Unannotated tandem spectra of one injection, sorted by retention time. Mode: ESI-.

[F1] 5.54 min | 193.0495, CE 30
mass	INTENSITY
133.0289	1.000

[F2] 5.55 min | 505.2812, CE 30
mass	INTENSITY
145.0281	1.000

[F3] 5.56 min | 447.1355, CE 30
mass	INTENSITY
161.0237	0.348
285.2062	0.098
447.1336	1.000

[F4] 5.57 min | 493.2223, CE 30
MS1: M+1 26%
mass	INTENSITY
249.1861	0.551
293.1766	1.000
325.2012	0.562

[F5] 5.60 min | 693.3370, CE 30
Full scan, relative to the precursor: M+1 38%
mass	INTENSITY
119.0359	0.362
397.1355	1.000

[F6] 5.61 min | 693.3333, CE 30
mass	INTENSITY
249.1857	0.483
397.1346	1.000

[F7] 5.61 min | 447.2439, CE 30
mass	INTENSITY
161.0223	1.000
279.2332	0.329

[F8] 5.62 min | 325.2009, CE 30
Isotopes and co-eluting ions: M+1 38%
mass	INTENSITY
183.0113	1.000

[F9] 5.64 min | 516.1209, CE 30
mass	INTENSITY
191.0560	0.892
354.0905	1.000

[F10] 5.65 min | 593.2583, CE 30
mass	INTENSITY
225.0091	0.309
299.0429	0.257
593.2648	1.000

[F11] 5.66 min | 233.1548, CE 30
mass	INTENSITY
114.4874	0.242
233.1541	1.000

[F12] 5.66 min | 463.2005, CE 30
mass	INTENSITY
175.4378	0.184
177.0435	0.584
256.9969	0.850
463.2035	1.000

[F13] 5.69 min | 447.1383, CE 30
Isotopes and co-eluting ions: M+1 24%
mass	INTENSITY
161.0241	0.100
447.1362	1.000

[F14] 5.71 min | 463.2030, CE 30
mass	INTENSITY
177.0410	0.933
257.0007	0.690
463.1992	1.000

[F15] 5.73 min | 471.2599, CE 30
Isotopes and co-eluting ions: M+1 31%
mass	INTENSITY
284.1049	1.000

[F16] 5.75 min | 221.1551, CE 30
mass	INTENSITY
205.1217	0.340
221.1557	1.000

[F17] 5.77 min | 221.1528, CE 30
mass	INTENSITY
205.1220	0.959
221.1532	1.000

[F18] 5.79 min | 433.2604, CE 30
mass	INTENSITY
145.0287	1.000

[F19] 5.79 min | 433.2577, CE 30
mass	INTENSITY
145.0299	1.000

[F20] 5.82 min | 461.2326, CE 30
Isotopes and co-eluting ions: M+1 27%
mass	INTENSITY
185.0225	1.000

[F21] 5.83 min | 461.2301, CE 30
mass	INTENSITY
293.2158	1.000

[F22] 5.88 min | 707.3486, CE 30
mass	INTENSITY
397.1344	1.000
415.1439	0.303

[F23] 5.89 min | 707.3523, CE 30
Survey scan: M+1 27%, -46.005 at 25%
mass	INTENSITY
263.2010	0.352
397.1364	1.000
415.1470	0.394

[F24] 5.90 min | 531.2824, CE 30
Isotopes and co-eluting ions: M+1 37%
mass	INTENSITY
249.1857	1.000

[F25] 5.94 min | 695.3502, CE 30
mass	INTENSITY
251.1996	0.942
397.1356	1.000
415.1497	0.582

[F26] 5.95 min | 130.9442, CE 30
mass	INTENSITY
100.9347	1.000

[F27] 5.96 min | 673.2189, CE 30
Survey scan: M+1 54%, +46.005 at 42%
mass	INTENSITY
673.2145	1.000

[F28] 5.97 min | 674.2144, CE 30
mass	INTENSITY
674.2221	1.000

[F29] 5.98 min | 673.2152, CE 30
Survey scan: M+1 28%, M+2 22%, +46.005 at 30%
mass	INTENSITY
673.2188	1.000

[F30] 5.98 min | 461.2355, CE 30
mass	INTENSITY
293.2118	1.000

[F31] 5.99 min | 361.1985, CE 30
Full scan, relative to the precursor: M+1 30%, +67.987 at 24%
mass	INTENSITY
178.0616	1.000

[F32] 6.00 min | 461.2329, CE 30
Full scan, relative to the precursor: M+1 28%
mass	INTENSITY
167.0148	0.595
179.0350	0.510
293.2131	1.000

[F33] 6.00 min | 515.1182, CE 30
mass	INTENSITY
173.0465	0.597
179.0357	1.000
191.0561	0.707
353.0838	0.328

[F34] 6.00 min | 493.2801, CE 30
mass	INTENSITY
135.0464	0.142
429.2328	0.395
461.2553	1.000

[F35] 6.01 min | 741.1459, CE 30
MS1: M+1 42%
mass	INTENSITY
121.0286	0.181
165.0181	1.000

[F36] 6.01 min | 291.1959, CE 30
mass	INTENSITY
204.3744	1.000

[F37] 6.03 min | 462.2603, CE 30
mass	INTENSITY
135.0433	0.631
262.0129	0.226
294.2162	0.322
430.2331	0.808
462.2587	1.000

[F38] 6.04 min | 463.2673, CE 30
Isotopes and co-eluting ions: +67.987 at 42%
mass	INTENSITY
134.0384	0.413
135.0440	0.676
161.0246	0.875
175.0392	0.327
431.2346	0.575
463.2662	1.000

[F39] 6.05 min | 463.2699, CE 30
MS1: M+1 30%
mass	INTENSITY
134.0381	0.140
135.0459	0.362
161.0237	0.364
175.0402	0.377
179.0350	0.311
431.2441	0.512
463.2729	1.000

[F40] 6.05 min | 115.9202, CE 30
mass	INTENSITY
100.2847	1.000

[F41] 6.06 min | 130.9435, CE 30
mass	INTENSITY
100.9349	1.000

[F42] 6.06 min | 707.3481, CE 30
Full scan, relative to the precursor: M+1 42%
mass	INTENSITY
263.2011	0.318
397.1351	1.000
415.1444	0.228

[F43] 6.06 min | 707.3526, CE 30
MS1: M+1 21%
mass	INTENSITY
235.0833	0.184
263.2003	0.671
397.1366	1.000
415.1473	0.660

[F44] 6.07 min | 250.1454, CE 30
mass	INTENSITY
250.1450	1.000

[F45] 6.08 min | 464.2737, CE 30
mass	INTENSITY
464.2758	1.000

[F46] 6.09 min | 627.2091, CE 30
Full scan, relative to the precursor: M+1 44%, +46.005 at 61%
mass	INTENSITY
551.1948	0.771
627.2119	1.000

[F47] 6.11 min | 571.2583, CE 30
mass	INTENSITY
241.1366	0.835
527.2642	1.000

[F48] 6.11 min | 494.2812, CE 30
mass	INTENSITY
151.2268	0.156
462.2592	1.000

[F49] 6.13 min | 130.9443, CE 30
mass	INTENSITY
100.9325	1.000

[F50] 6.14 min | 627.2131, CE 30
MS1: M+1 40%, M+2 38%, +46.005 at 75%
mass	INTENSITY
551.1942	1.000
627.2172	0.719

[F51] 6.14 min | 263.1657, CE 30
mass	INTENSITY
205.1600	1.000

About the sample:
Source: Ipomoea batatas
MS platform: Shimadzu LCMS-9030
Method: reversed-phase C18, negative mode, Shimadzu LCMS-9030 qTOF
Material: leaves
Extract: 80% methanol
Strain: Bellevue
Run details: number: 4; chromatography: Reversed phase; Shim pack Velox C18 (100 x 2.1 mm, 2.7 um)
Project: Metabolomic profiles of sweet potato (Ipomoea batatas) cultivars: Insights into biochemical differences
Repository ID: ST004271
